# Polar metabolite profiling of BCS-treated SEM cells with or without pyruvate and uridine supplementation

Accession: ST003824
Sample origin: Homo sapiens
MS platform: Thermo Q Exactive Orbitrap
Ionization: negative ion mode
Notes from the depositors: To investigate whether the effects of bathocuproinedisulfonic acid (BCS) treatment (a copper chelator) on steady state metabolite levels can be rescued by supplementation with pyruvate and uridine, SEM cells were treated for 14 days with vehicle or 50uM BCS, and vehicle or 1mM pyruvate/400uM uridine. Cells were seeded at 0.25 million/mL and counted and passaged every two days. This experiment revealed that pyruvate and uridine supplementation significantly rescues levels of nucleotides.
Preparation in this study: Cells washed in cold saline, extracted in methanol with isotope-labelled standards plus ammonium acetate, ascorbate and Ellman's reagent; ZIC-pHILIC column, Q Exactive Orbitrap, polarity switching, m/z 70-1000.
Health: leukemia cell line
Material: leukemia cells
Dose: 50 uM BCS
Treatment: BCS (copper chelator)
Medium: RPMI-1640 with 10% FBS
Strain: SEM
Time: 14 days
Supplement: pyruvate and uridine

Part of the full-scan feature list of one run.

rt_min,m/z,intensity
18.30,222.915,7.6e4
18.30,141.092,7.5e4
18.30,188.871,6.6e4
18.32,122.963,1.8e5
18.32,790.076,9.8e4
18.32,438.865,5.9e4
18.32,262.907,5.4e4
18.35,162.967,2.1e5
18.35,306.922,1.5e5
18.37,138.020,8.5e5
18.37,127.076,7.7e4
18.37,220.147,7.0e4
18.37,228.842,5.9e4
18.40,162.906,7.3e4
18.40,134.986,6.1e4
18.42,567.802,1.1e5
18.42,832.715,1.0e5
18.42,905.695,7.1e4
18.42,794.732,6.8e4
18.42,180.958,6.0e4
18.44,668.765,9.1e4
18.44,587.798,5.4e4
18.45,408.855,3.3e5
18.45,355.873,2.7e5
18.45,375.869,1.9e5
18.45,746.746,1.7e5
18.45,726.751,1.7e5
18.45,779.734,1.6e5
18.45,799.731,1.3e5
18.45,640.782,1.2e5
18.45,620.785,1.2e5
18.45,946.670,1.1e5
18.45,852.715,1.1e5
18.45,200.957,1.1e5
18.45,351.874,5.9e4
18.45,461.837,5.4e4
18.47,522.806,4.0e5
18.47,562.800,2.5e5
18.47,673.769,1.4e5
18.47,693.766,1.2e5
18.47,456.834,6.7e5
18.47,628.773,2.9e5
18.47,840.705,2.2e5
18.47,734.737,2.0e5
18.47,807.717,8.9e4
18.47,701.752,6.3e4
18.49,648.769,7.7e4
18.49,681.756,7.5e4
18.50,856.679,1.3e5
18.52,416.842,1.3e6
18.52,644.747,1.4e5
18.52,392.881,8.5e4
18.52,363.860,8.2e4
18.52,636.759,6.6e4
18.52,697.731,5.6e4
18.52,689.743,5.3e4
18.52,116.928,4.5e5
18.52,538.779,1.9e5
18.52,326.909,1.3e5
18.52,286.916,1.2e5
18.52,578.773,1.0e5
18.52,284.898,9.8e4
18.52,220.945,9.2e4
18.52,288.895,8.8e4
18.52,432.873,7.8e4
18.52,394.965,6.3e4
18.52,383.856,6.1e4
18.52,272.900,5.4e4
18.54,472.808,2.8e5
18.54,424.829,9.6e4
18.55,366.844,6.0e5
18.55,432.816,5.2e5
18.55,101.061,3.1e5
18.55,180.932,9.8e4
18.55,660.721,9.0e4
18.55,156.943,7.6e4
18.57,554.755,1.3e5
18.57,594.747,7.9e4
18.57,676.697,6.6e4
18.57,182.931,1.2e6
18.57,326.852,9.7e5
18.57,448.790,3.5e5
18.57,488.782,1.9e5
18.57,140.940,1.8e5
18.57,200.942,1.3e5
18.57,161.957,1.2e5
18.57,184.930,8.4e4
18.57,610.724,6.8e4
18.57,304.869,6.4e4
18.57,112.988,6.4e4
18.57,440.803,6.3e4
18.57,302.890,5.7e4
18.57,166.936,5.4e4
18.59,382.818,4.4e5
18.60,342.826,7.2e5
18.60,504.756,1.6e5
18.60,570.729,1.4e5
18.60,156.952,1.2e5
18.60,180.952,8.5e4
18.60,692.670,7.4e4
18.62,586.703,9.6e4
18.63,464.764,2.9e5
18.63,708.643,6.0e4
18.65,222.885,5.1e5
18.65,520.730,1.2e5
18.65,398.792,3.5e5
18.65,320.844,1.3e5
18.65,602.676,9.7e4
18.67,480.737,2.6e5
18.68,278.852,2.4e5
18.68,194.908,1.8e5
18.68,482.735,9.6e4
18.68,221.891,8.2e4
18.68,141.974,7.8e4
18.68,98.949,5.3e4
18.70,276.854,1.2e6
18.70,358.800,6.8e5
18.70,414.766,3.0e5
18.70,618.652,8.6e4
18.70,119.002,6.7e4
18.72,338.816,7.2e4
18.72,580.695,5.3e4
18.73,198.905,1.2e6
18.73,95.986,1.2e6
18.73,154.915,1.1e6
18.73,139.976,1.0e6
18.73,496.711,2.3e5
18.73,156.914,1.5e5
18.73,74.968,1.4e5
18.73,416.764,1.0e5
18.73,536.703,1.0e5
18.73,172.917,7.6e4
18.73,177.931,7.5e4
18.75,292.828,7.5e5
18.75,336.818,2.6e5
18.75,97.984,8.7e4
18.75,436.773,8.4e4
18.75,596.668,7.7e4
18.75,432.738,6.5e4
18.75,114.980,6.3e4
18.75,158.970,5.7e4
18.78,99.009,1.9e5
18.78,162.948,1.2e5
18.78,474.729,6.0e4
18.78,298.862,5.7e4
18.80,430.740,1.5e5
18.81,374.774,4.1e5
18.81,512.685,1.2e5
18.81,634.626,6.8e4
18.81,514.683,6.1e4
18.85,552.677,7.1e4
18.91,122.968,8.5e5
18.91,244.906,3.0e5
18.91,166.957,2.7e5
18.91,116.929,1.4e5
18.91,366.844,8.3e4
18.91,206.911,6.2e4
18.96,94.993,3.5e5
19.01,244.906,3.7e5
19.01,310.878,2.8e5
19.01,326.852,2.1e5
19.01,366.845,1.4e5
19.01,382.818,1.2e5
19.01,448.789,9.6e4
19.02,116.928,1.9e5
19.02,93.019,5.5e4
19.14,228.932,3.1e5
19.14,244.906,2.6e5
19.14,310.878,2.5e5
19.14,294.904,2.3e5
19.14,416.842,2.0e5
19.14,350.870,1.9e5
19.14,366.844,1.0e5
19.14,432.816,1.0e5
19.14,472.808,6.4e4
19.15,138.020,6.7e5
19.20,94.993,3.5e5
19.25,99.009,1.8e5
19.30,116.928,3.4e5
19.64,116.928,3.7e5
19.64,135.030,2.7e5
19.69,94.993,3.8e5
19.74,93.019,5.8e4
19.77,116.928,3.9e5
19.88,116.928,3.8e5
